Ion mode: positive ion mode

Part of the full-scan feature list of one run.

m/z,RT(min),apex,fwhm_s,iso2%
130.970,9.34,5.2e1,4,-
115.966,9.34,3.1e1,9,-
114.972,9.34,1.4e1,3,-
169.981,9.38,1.8e1,14,-
182.978,9.39,2.2e1,4,-
139.991,9.40,2.3e1,8,-
184.986,9.40,1.8e1,13,-
128.953,9.46,5.2e1,31,-
143.960,9.47,2.0e1,15,-
112.957,9.47,1.5e1,4,-
139.987,9.48,2.6e1,4,-
154.992,9.50,2.4e1,5,-
113.963,9.51,6.4e1,4,-
112.517,9.53,1.2e1,4,-
139.990,9.55,3.1e1,3,-
145.947,9.55,1.4e1,5,-
241.890,9.56,2.6e1,4,-
102.094,9.56,1.8e1,4,-
275.197,9.58,2.2e1,9,-
115.967,9.60,2.6e1,8,-
169.970,9.60,1.4e1,5,-
113.017,9.60,1.2e1,6,-
186.960,9.61,5.2e1,30,-
141.964,9.62,6.6e1,4,-
171.996,9.64,1.3e1,3,-
111.984,9.65,1.6e1,6,-
139.987,9.66,3.2e1,7,-
158.008,9.67,1.4e1,5,-
141.960,9.68,7.0e1,6,-
159.965,9.70,1.7e1,4,-
158.003,9.72,1.7e1,11,-
117.961,9.72,1.2e1,6,-
139.984,9.73,2.4e1,5,-
115.964,9.75,2.7e1,9,-
293.204,9.77,1.3e1,8,-
184.991,9.78,1.9e1,4,-
115.969,9.79,3.0e1,3,-
154.996,9.80,2.1e1,6,-
169.979,9.81,1.5e1,4,-
143.959,9.82,1.7e1,7,-
141.959,9.83,5.9e1,6,-
186.959,9.84,4.3e1,16,-
102.091,9.84,1.2e1,2,-
112.518,9.87,1.5e1,7,-
111.523,9.89,2.4e1,4,-
140.990,9.89,1.7e1,5,-
113.016,9.94,1.5e1,25,-
184.989,9.94,1.8e1,3,-
446.250,9.94,1.4e1,3,-
145.937,9.94,1.4e1,3,-
415.214,9.96,3.4e1,7,-
102.088,9.96,1.4e1,10,-
318.307,9.97,1.6e1,5,-
112.960,9.97,1.4e1,5,-
115.967,9.98,2.4e1,9,-
158.000,9.99,1.8e1,9,-
169.978,9.99,1.3e1,9,-
183.083,10.00,3.3e1,8,-
141.959,10.00,6.6e1,10,-
143.961,10.00,2.2e1,8,-
140.996,10.00,1.5e1,7,-
182.983,10.03,2.7e1,7,-
415.204,10.04,2.7e1,2,-
154.993,10.04,2.3e1,7,-
241.885,10.04,2.1e1,8,-
112.956,10.05,1.3e1,5,-
186.962,10.11,5.2e1,12,-
111.986,10.11,2.0e1,9,-
360.312,10.14,5.9e1,17,-
346.297,10.14,5.6e1,10,-
115.967,10.14,2.4e1,7,-
318.299,10.14,1.8e1,6,-
156.970,10.14,1.5e1,6,-
368.151,10.16,3.5e1,3,-
112.518,10.16,1.4e1,10,-
415.213,10.16,3.5e1,6,-
141.960,10.17,6.0e1,22,-
337.239,10.17,4.0e1,21,-
460.260,10.17,2.5e1,4,-
700.358,10.18,3.0e1,12,-
367.651,10.18,2.8e1,12,-
354.275,10.19,5.9e1,9,-
154.989,10.19,2.3e1,5,-
732.306,10.19,1.8e1,3,-
368.143,10.20,3.3e1,3,-
677.368,10.20,2.9e1,5,-
191.179,10.20,2.8e1,6,-
705.836,10.20,1.7e1,4,-
261.223,10.21,5.4e1,11,-
701.366,10.21,1.7e1,6,-
571.251,10.21,1.6e1,7,-
446.261,10.21,1.5e1,6,-
515.329,10.22,2.3e1,10,-
367.146,10.23,6.9e1,14,-
705.331,10.23,2.4e1,2,-
733.307,10.23,1.7e1,3,-
361.318,10.23,1.6e1,13,-
159.964,10.23,1.4e1,5,-
336.256,10.23,1.2e1,5,-
390.323,10.24,5.7e1,24,-
460.266,10.24,2.7e1,3,-
571.241,10.24,2.2e1,9,-
415.207,10.25,4.2e1,3,-
335.267,10.25,3.8e1,4,-
366.143,10.25,3.4e1,4,-
112.960,10.25,1.3e1,4,-
243.212,10.25,1.3e1,7,-
158.008,10.25,1.3e1,6,-
381.262,10.26,4.1e1,5,-
139.987,10.27,2.8e1,7,-
111.520,10.27,2.7e1,30,-
154.991,10.27,2.7e1,3,-
368.152,10.28,3.0e1,4,-
700.369,10.28,2.6e1,7,-
182.988,10.28,2.0e1,3,-
731.289,10.29,4.7e1,10,-
130.969,10.29,4.4e1,9,-
111.986,10.29,1.8e1,6,-
338.234,10.29,1.2e1,3,-
102.090,10.30,1.3e1,4,-
354.272,10.31,6.0e1,4,-
346.299,10.31,5.0e1,12,-
498.314,10.31,2.9e1,9,-
151.094,10.31,1.4e1,5,-
367.639,10.33,2.0e1,6,-
678.384,10.33,1.6e1,7,-
347.305,10.33,1.5e1,4,-
113.965,10.34,6.2e1,65,-
135.118,10.34,3.2e1,22,-
704.346,10.34,1.3e1,3,-
492.277,10.37,2.6e1,6,-
355.284,10.38,1.4e1,4,-
420.327,10.38,1.7e1,10,-
139.990,10.40,2.8e1,7,-
521.282,10.40,2.3e1,5,-
111.519,10.40,2.0e1,5,-
186.956,10.41,3.4e1,4,-
130.967,10.41,2.7e1,3,-
701.345,10.41,2.6e1,5,-
391.327,10.41,2.5e1,4,-
368.648,10.42,2.2e1,7,-
341.278,10.43,2.2e1,5,-
262.222,10.43,1.7e1,4,-
360.312,10.44,3.6e1,5,-
376.304,10.44,2.5e1,5,-
262.227,10.44,2.1e1,7,-
706.846,10.44,2.1e1,6,-
191.176,10.44,1.8e1,4,-
143.964,10.45,2.2e1,4,-
341.261,10.45,1.3e1,6,-
448.368,10.45,1.2e1,4,-
366.149,10.46,4.8e1,9,-
704.338,10.46,3.5e1,5,-
111.985,10.46,1.7e1,8,-
241.889,10.46,1.3e1,5,-
368.150,10.47,4.6e1,9,-
367.653,10.47,3.5e1,5,-
569.244,10.47,2.2e1,3,-
368.144,10.48,4.3e1,7,-
704.324,10.48,4.2e1,6,-
705.335,10.49,6.3e1,7,-
660.364,10.49,5.3e1,10,-
515.325,10.49,4.8e1,8,-
677.379,10.49,4.4e1,16,-
571.248,10.49,3.1e1,7,-
366.645,10.49,2.1e1,4,-
577.269,10.49,1.3e1,4,-
309.211,10.49,1.2e1,4,-
595.294,10.49,2.2e1,4,-
708.432,10.49,1.6e1,4,-
731.784,10.49,1.3e1,4,-
568.237,10.50,1.4e1,4,-
492.272,10.52,2.5e1,3,-
117.958,10.52,1.4e1,6,-
141.964,10.54,6.4e1,9,-
404.336,10.55,6.6e1,5,-
113.015,10.55,1.8e1,15,-
577.276,10.55,1.4e1,5,-
154.998,10.56,1.9e1,3,-
477.282,10.57,6.7e1,7,-
275.203,10.58,2.3e1,9,-
139.992,10.59,2.7e1,4,-
115.965,10.59,2.4e1,11,-
141.961,10.60,6.0e1,7,-
336.271,10.60,1.6e1,12,-
569.243,10.60,1.5e1,3,-
130.969,10.60,4.0e1,29,-
478.276,10.60,1.2e1,5,-
412.211,10.63,1.5e1,5,-
452.241,10.65,2.2e1,10,-
139.989,10.67,3.1e1,13,-
182.977,10.67,1.6e1,5,-
243.215,10.67,1.4e1,4,-
367.147,10.68,4.8e1,7,-
521.272,10.68,3.0e1,3,-
368.146,10.68,2.4e1,8,-
660.375,10.69,1.4e1,9,-
659.362,10.70,2.3e1,7,-
186.958,10.72,4.0e1,8,-
158.007,10.72,1.4e1,4,-
